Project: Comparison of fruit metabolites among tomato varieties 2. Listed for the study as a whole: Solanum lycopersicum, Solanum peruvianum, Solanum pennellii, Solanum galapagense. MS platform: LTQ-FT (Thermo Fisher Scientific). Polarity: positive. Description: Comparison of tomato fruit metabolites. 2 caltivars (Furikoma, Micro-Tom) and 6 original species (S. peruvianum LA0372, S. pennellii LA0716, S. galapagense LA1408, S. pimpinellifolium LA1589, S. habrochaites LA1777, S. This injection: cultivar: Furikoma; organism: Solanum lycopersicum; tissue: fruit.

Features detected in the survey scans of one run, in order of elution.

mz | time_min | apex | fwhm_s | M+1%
612.208 | 18.71 | 7.1e3 | 17 | -
381.036 | 18.77 | 1.8e4 | 17 | -
1139.654 | 18.77 | 1.1e4 | 27 | -
540.939 | 18.80 | 9.9e3 | 18 | -
810.398 | 18.84 | 3.4e4 | 189 | 91
489.197 | 18.84 | 2.5e4 | 8 | -
541.282 | 18.84 | 1.9e4 | 27 | -
819.415 | 18.84 | 8.9e3 | 17 | -
379.039 | 18.87 | 5.4e4 | 43 | -
236.184 | 18.87 | 5.3e4 | 41 | -
249.206 | 18.87 | 3.1e4 | 79 | -
611.287 | 18.87 | 2.8e4 | 556 | -
309.998 | 18.87 | 1.3e4 | 29 | -
207.159 | 18.87 | 8.8e3 | 17 | -
1101.662 | 18.87 | 8.1e3 | 60 | -
376.025 | 18.87 | 6.7e3 | 21 | -
810.433 | 18.90 | 1.4e4 | 83 | -
142.098 | 19.03 | 5.9e4 | 17 | -
378.020 | 19.03 | 5.5e3 | 23 | -
743.145 | 19.06 | 3.9e4 | 9 | -
744.238 | 19.06 | 2.5e4 | 9 | -
411.593 | 19.09 | 2.1e4 | 9 | -
635.810 | 19.12 | 3.6e4 | 10 | 74
224.186 | 19.12 | 1.5e4 | 81 | -
376.046 | 19.12 | 1.2e4 | 39 | -
814.462 | 19.15 | 5.8e4 | 10 | -
540.614 | 19.15 | 4.6e4 | 25 | -
818.917 | 19.15 | 1.3e4 | 20 | -
810.385 | 19.15 | 1.2e4 | 23 | -
379.035 | 19.15 | 9.5e3 | 23 | -
380.038 | 19.15 | 9.3e3 | 27 | -
378.040 | 19.19 | 3.0e4 | 33 | -
266.233 | 19.19 | 3.0e4 | 84 | -
437.203 | 19.19 | 2.8e4 | 8 | -
610.274 | 19.19 | 2.4e4 | 18 | -
1495.785 | 19.19 | 1.3e4 | 17 | -
309.998 | 19.19 | 1.2e4 | 22 | -
540.604 | 19.22 | 1.1e4 | 22 | -
609.293 | 19.25 | 2.6e4 | 14 | 32
1118.728 | 19.25 | 1.3e4 | 12 | -
1139.657 | 19.25 | 9.3e3 | 14 | -
812.424 | 19.29 | 2.2e4 | 14 | -
239.212 | 19.29 | 1.4e4 | 18 | -
609.310 | 19.29 | 6.5e3 | 19 | -
235.182 | 19.36 | 2.8e4 | 12 | -
853.751 | 19.36 | 1.4e4 | 8 | -
295.103 | 19.36 | 1.2e4 | 16 | -
199.030 | 19.39 | 1.4e4 | 14 | -
818.417 | 19.39 | 1.2e4 | 12 | -
252.218 | 19.39 | 9.5e3 | 29 | -
235.184 | 19.42 | 1.4e4 | 22 | -
143.118 | 19.49 | 1.6e4 | 29 | -
939.957 | 19.52 | 4.8e4 | 9 | 95
554.772 | 19.52 | 4.6e4 | 13 | 56
1271.699 | 19.52 | 4.3e4 | 8 | 166
325.114 | 19.52 | 4.1e4 | 9 | -
1272.557 | 19.55 | 4.0e4 | 11 | -
814.495 | 19.55 | 3.6e4 | 11 | -
964.497 | 19.55 | 3.6e4 | 9 | -
652.394 | 19.55 | 3.0e4 | 9 | -
198.185 | 19.55 | 2.1e4 | 68 | -
670.794 | 19.58 | 2.5e4 | 13 | -
1174.197 | 19.68 | 4.4e4 | 8 | -
580.162 | 19.68 | 4.3e4 | 8 | -
1174.270 | 19.68 | 4.0e4 | 8 | -
1272.203 | 19.68 | 3.0e4 | 13 | -
810.940 | 19.68 | 7.7e3 | 14 | -
377.043 | 19.71 | 5.3e4 | 27 | -
249.206 | 19.74 | 2.7e4 | 12 | -
294.264 | 19.74 | 1.1e4 | 8 | -
236.184 | 19.77 | 4.7e4 | 28 | -
543.288 | 19.81 | 5.5e4 | 6 | -
189.127 | 19.81 | 3.8e4 | 6 | -
1495.773 | 19.81 | 1.5e4 | 16 | -
473.196 | 19.84 | 6.0e4 | 9 | -
473.211 | 19.88 | 3.0e4 | 12 | -
533.261 | 19.91 | 6.0e4 | 18 | -
1003.412 | 19.91 | 4.7e4 | 8 | -
555.293 | 19.95 | 4.2e4 | 12 | -
619.211 | 19.95 | 3.4e4 | 22 | -
457.150 | 19.95 | 2.1e4 | 15 | -
325.114 | 19.95 | 1.0e4 | 22 | -
143.118 | 19.98 | 1.3e4 | 28 | -
266.233 | 20.05 | 3.0e4 | 13 | -
202.089 | 20.10 | 2.0e4 | 5 | -
345.571 | 20.10 | 1.3e4 | 7 | -
534.293 | 20.14 | 5.0e4 | 7 | 46
594.391 | 20.14 | 4.1e4 | 7 | -
525.770 | 20.14 | 3.8e4 | 7 | -
142.098 | 20.20 | 5.9e4 | 22 | -
533.251 | 20.20 | 2.8e4 | 7 | -
377.042 | 20.23 | 5.9e4 | 63 | -
239.212 | 20.23 | 1.3e4 | 36 | -
199.030 | 20.23 | 1.2e4 | 13 | -
143.118 | 20.23 | 1.1e4 | 15 | -
808.341 | 20.26 | 2.1e4 | 7 | -
361.150 | 20.29 | 1.5e4 | 11 | -
540.604 | 20.29 | 1.1e4 | 56 | -
811.403 | 20.32 | 1.4e4 | 28 | -
324.207 | 20.32 | 9.5e3 | 71 | -
1101.659 | 20.32 | 6.9e3 | 8 | -
810.434 | 20.35 | 1.1e4 | 21 | -
554.781 | 20.39 | 6.0e4 | 8 | -
490.229 | 20.42 | 5.1e4 | 8 | -
1109.560 | 20.42 | 2.4e4 | 12 | -
249.206 | 20.45 | 3.1e4 | 75 | -
540.783 | 20.45 | 3.1e4 | 8 | -
612.209 | 20.45 | 9.2e3 | 52 | -
266.234 | 20.48 | 2.6e4 | 17 | -
469.354 | 20.48 | 2.0e4 | 65 | -
379.035 | 20.48 | 8.6e3 | 63 | -
252.217 | 20.48 | 7.1e3 | 25 | -
236.184 | 20.51 | 5.0e4 | 43 | -
224.186 | 20.51 | 1.6e4 | 68 | -
457.156 | 20.55 | 2.5e4 | 15 | -
594.401 | 20.55 | 2.2e4 | 8 | -
294.264 | 20.55 | 1.4e4 | 61 | -
610.304 | 20.55 | 6.0e3 | 15 | -
1052.565 | 20.58 | 4.9e4 | 8 | -
905.236 | 20.58 | 2.7e4 | 8 | -
309.998 | 20.58 | 1.2e4 | 28 | -
380.042 | 20.61 | 7.4e3 | 26 | -
376.035 | 20.64 | 5.5e4 | 71 | -
610.295 | 20.64 | 1.2e4 | 114 | -
1101.661 | 20.64 | 7.5e3 | 19 | -
1108.520 | 20.67 | 5.9e4 | 7 | 52
555.784 | 20.67 | 5.7e4 | 7 | -
652.394 | 20.67 | 5.0e4 | 7 | -
235.178 | 20.67 | 2.9e4 | 17 | -
143.118 | 20.67 | 1.7e4 | 15 | -
839.336 | 20.67 | 1.7e4 | 15 | -
619.210 | 20.67 | 1.5e4 | 6 | -
207.159 | 20.70 | 8.3e3 | 9 | -
391.284 | 20.77 | 1.0e4 | 45 | -
235.174 | 20.77 | 5.4e3 | 31 | -
266.233 | 20.83 | 3.4e4 | 70 | -
857.345 | 20.86 | 4.9e4 | 9 | 41
1119.727 | 20.86 | 2.3e4 | 89 | -
349.186 | 20.89 | 1.6e4 | 7 | -
207.159 | 20.89 | 1.1e4 | 10 | -
303.090 | 20.95 | 2.9e4 | 8 | -
818.413 | 20.95 | 1.9e4 | 57 | -
381.036 | 20.95 | 1.8e4 | 68 | -
810.434 | 20.95 | 1.2e4 | 55 | -
842.389 | 20.95 | 7.5e3 | 8 | -
401.181 | 20.97 | 1.5e4 | 7 | -
436.218 | 20.97 | 1.4e4 | 7 | -
236.114 | 20.97 | 7.5e3 | 12 | -
217.040 | 20.97 | 7.5e3 | 12 | -
143.118 | 21.00 | 1.1e4 | 19 | -
841.386 | 21.03 | 2.0e4 | 14 | -
473.196 | 21.03 | 1.6e4 | 5 | -
540.938 | 21.06 | 8.7e3 | 51 | -
810.449 | 21.06 | 5.3e3 | 59 | -
379.039 | 21.09 | 5.7e4 | 23 | -
378.039 | 21.09 | 3.1e4 | 55 | -
308.001 | 21.09 | 1.1e4 | 36 | -
377.042 | 21.12 | 5.8e4 | 24 | -
839.336 | 21.12 | 2.3e4 | 9 | -
207.159 | 21.12 | 1.1e4 | 24 | -
610.303 | 21.12 | 5.8e3 | 30 | -
427.160 | 21.18 | 3.3e4 | 7 | -
810.950 | 21.18 | 7.6e3 | 21 | -
782.306 | 21.21 | 1.8e4 | 16 | -
315.134 | 21.21 | 1.6e4 | 7 | -
309.998 | 21.21 | 1.2e4 | 49 | -
810.398 | 21.24 | 3.2e4 | 91 | -
812.419 | 21.24 | 9.9e3 | 49 | -
1046.554 | 21.27 | 5.9e4 | 8 | -
695.293 | 21.27 | 4.2e4 | 13 | 38
541.281 | 21.27 | 2.1e4 | 22 | -
1327.618 | 21.27 | 1.4e4 | 11 | -
457.155 | 21.27 | 1.3e4 | 9 | -
1120.730 | 21.27 | 1.1e4 | 11 | -
252.087 | 21.30 | 2.3e4 | 9 | -
950.265 | 21.30 | 1.5e4 | 12 | -
224.186 | 21.30 | 1.4e4 | 47 | -
379.044 | 21.30 | 5.7e3 | 26 | -
143.118 | 21.33 | 1.2e4 | 17 | -
1103.703 | 21.33 | 1.0e4 | 120 | -
249.206 | 21.36 | 3.2e4 | 40 | -
839.335 | 21.36 | 2.6e4 | 10 | -
871.470 | 21.36 | 1.7e4 | 10 | -
381.036 | 21.36 | 1.4e4 | 8 | -
457.155 | 21.40 | 1.8e4 | 12 | -
198.185 | 21.40 | 1.7e4 | 67 | -
810.882 | 21.40 | 9.6e3 | 24 | -
545.944 | 21.40 | 8.6e3 | 15 | -
217.040 | 21.40 | 5.2e3 | 12 | -
266.233 | 21.43 | 3.2e4 | 13 | -
873.486 | 21.43 | 2.2e4 | 12 | -
525.272 | 21.43 | 1.4e4 | 13 | -
1329.579 | 21.43 | 1.2e4 | 10 | 70
380.042 | 21.43 | 6.5e3 | 14 | -
505.134 | 21.46 | 5.6e4 | 8 | -
371.206 | 21.46 | 4.5e4 | 8 | -
1048.534 | 21.46 | 2.7e4 | 21 | 63
592.384 | 21.46 | 1.7e4 | 17 | -
1197.590 | 21.50 | 1.8e4 | 8 | -
1123.679 | 21.50 | 1.3e4 | 30 | -
